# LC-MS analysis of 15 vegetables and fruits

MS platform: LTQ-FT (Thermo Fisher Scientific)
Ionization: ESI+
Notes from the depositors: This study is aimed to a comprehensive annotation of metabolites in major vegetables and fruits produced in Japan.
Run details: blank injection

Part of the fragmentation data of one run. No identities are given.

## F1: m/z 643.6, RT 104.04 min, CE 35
(199.0 9%); (223.3 10%); (224.9 14%); (325.4 16%); (327.3 27%); (335.3 69%); (336.4 100%); (337.4 24%); (343.3 12%); (371.5 17%); (373.1 27%); (393.2 10%); (400.3 9%); (411.0 14%); (467.1 9%); (477.5 14%); (489.3 9%); (531.6 11%); (541.2 8%); (559.0 17%); (563.1 11%); (573.5 10%); (577.1 18%); (595.2 48%); (599.2 9%); (613.1 16%); (626.4 69%); (627.2 65%)

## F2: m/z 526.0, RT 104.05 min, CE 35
(162.2 8%); (182.8 5%); (199.2 10%); (261.2 6%); (281.3 8%); (283.0 17%); (284.1 14%); (308.5 12%); (309.2 6%); (327.1 12%); (329.1 6%); (331.0 6%); (363.5 6%); (393.2 16%); (395.4 5%); (407.5 10%); (463.2 13%); (465.5 10%); (467.3 8%); (476.9 11%); (483.6 6%); (489.5 13%); (494.2 30%); (495.3 20%); (507.5 100%); (508.5 30%); (509.4 19%); (510.6 5%)

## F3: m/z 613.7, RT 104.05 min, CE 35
(307.2 88%); (309.4 27%); (333.3 8%); (337.9 8%); (369.3 9%); (423.4 13%); (483.2 16%); (496.6 10%); (504.2 10%); (509.2 10%); (510.7 7%); (518.6 13%); (527.7 9%); (532.1 15%); (538.8 16%); (546.2 15%); (550.4 9%); (564.3 52%); (567.3 12%); (568.3 14%); (571.8 8%); (577.2 22%); (578.4 8%); (581.8 20%); (582.5 9%); (595.3 100%); (596.2 33%); (613.7 10%)

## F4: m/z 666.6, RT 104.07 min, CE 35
(254.9 18%); (283.3 18%); (311.4 64%); (312.2 34%); (415.3 17%); (417.2 23%); (459.2 20%); (471.4 26%); (513.3 15%); (529.2 17%); (548.5 16%); (574.7 19%); (575.4 17%); (593.3 26%); (600.4 35%); (604.3 34%); (617.6 31%); (618.4 100%); (621.3 15%); (623.7 21%); (631.9 26%); (633.6 18%); (635.9 20%); (636.7 18%); (639.5 16%); (648.7 24%); (649.5 66%); (650.5 29%)

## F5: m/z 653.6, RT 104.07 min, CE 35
(186.9 15%); (190.8 11%); (201.0 18%); (215.1 24%); (219.0 15%); (228.9 15%); (242.8 13%); (311.3 13%); (313.1 13%); (327.3 18%); (333.4 13%); (335.3 13%); (341.1 10%); (347.3 10%); (355.4 18%); (356.3 8%); (369.3 24%); (371.3 9%); (372.4 8%); (383.3 100%); (384.2 38%); (401.1 34%); (402.2 14%); (587.3 32%); (605.3 63%); (623.3 19%); (636.0 21%); (636.7 33%)

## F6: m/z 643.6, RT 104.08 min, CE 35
(277.1 11%); (281.0 8%); (308.4 11%); (323.0 7%); (327.3 19%); (335.4 100%); (336.3 59%); (337.4 17%); (347.5 9%); (352.8 19%); (371.3 10%); (372.3 9%); (373.1 7%); (491.3 11%); (514.5 8%); (527.1 8%); (529.2 7%); (559.4 7%); (563.1 8%); (577.0 29%); (581.7 7%); (590.5 13%); (594.4 6%); (595.3 39%); (598.4 10%); (613.2 8%); (626.3 22%); (627.0 22%)

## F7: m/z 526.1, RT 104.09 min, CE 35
(239.0 13%); (246.2 14%); (283.1 14%); (299.0 18%); (316.2 17%); (327.1 37%); (352.6 12%); (357.6 12%); (362.2 17%); (367.1 24%); (377.3 29%); (395.4 12%); (399.3 16%); (403.0 12%); (409.4 13%); (436.9 20%); (465.5 26%); (477.5 18%); (480.1 18%); (481.6 27%); (484.5 59%); (491.4 12%); (494.4 22%); (495.3 36%); (498.4 16%); (507.5 100%); (508.6 82%); (509.4 52%)

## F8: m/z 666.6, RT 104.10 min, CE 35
(220.9 15%); (281.1 12%); (293.2 9%); (311.4 41%); (312.2 15%); (327.3 14%); (359.3 11%); (371.2 14%); (383.2 9%); (392.2 10%); (417.3 10%); (430.1 10%); (434.0 9%); (445.3 16%); (457.2 12%); (464.3 11%); (477.1 11%); (508.4 13%); (509.5 12%); (590.6 10%); (600.3 33%); (603.6 12%); (604.6 19%); (607.5 21%); (618.2 59%); (620.9 9%); (636.4 21%); (649.4 100%)

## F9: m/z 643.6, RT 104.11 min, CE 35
(254.8 10%); (268.3 10%); (295.4 11%); (327.1 12%); (335.3 88%); (336.4 100%); (338.3 12%); (341.3 21%); (355.2 16%); (391.4 14%); (411.1 11%); (458.6 18%); (514.0 10%); (517.2 11%); (541.4 10%); (559.3 33%); (561.4 10%); (563.4 10%); (577.7 14%); (586.7 9%); (594.9 20%); (595.5 27%); (599.0 12%); (608.9 16%); (610.1 10%); (613.5 12%); (626.4 41%); (627.5 21%)

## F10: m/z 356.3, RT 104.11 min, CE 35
(123.9 7%); (154.8 5%); (187.1 4%); (195.1 17%); (201.1 4%); (203.1 4%); (209.9 4%); (215.0 5%); (219.3 6%); (224.1 5%); (251.3 6%); (267.0 20%); (268.1 76%); (269.1 14%); (282.4 9%); (285.5 6%); (286.2 4%); (297.3 8%); (299.9 11%); (301.1 6%); (307.3 8%); (310.2 100%); (314.4 8%); (324.8 28%); (326.0 5%); (337.3 7%); (338.2 79%); (339.2 14%)

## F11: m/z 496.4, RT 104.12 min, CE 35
(154.9 4%); (209.0 15%); (265.4 4%); (266.0 7%); (271.6 4%); (278.6 6%); (283.3 100%); (287.2 6%); (294.3 9%); (301.0 5%); (308.4 5%); (320.9 5%); (337.3 4%); (355.3 9%); (379.3 6%); (384.1 7%); (407.9 5%); (408.5 11%); (409.4 7%); (417.0 21%); (438.9 16%); (439.6 7%); (440.2 52%); (450.5 5%); (465.2 39%); (478.6 39%); (479.2 60%); (486.7 8%)

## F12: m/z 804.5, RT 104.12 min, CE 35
(301.2 70%); (327.2 88%); (455.5 6%); (501.3 100%); (527.4 75%); (533.2 7%); (547.6 9%); (559.3 7%); (601.4 6%); (619.4 6%); (629.4 10%); (655.4 12%); (699.4 11%); (705.0 12%); (716.5 17%); (727.6 17%); (729.5 10%); (731.7 7%); (736.4 6%); (743.5 21%); (745.5 13%); (754.7 10%); (758.3 7%); (761.6 9%); (768.2 15%); (785.6 54%); (787.1 27%); (804.5 10%)
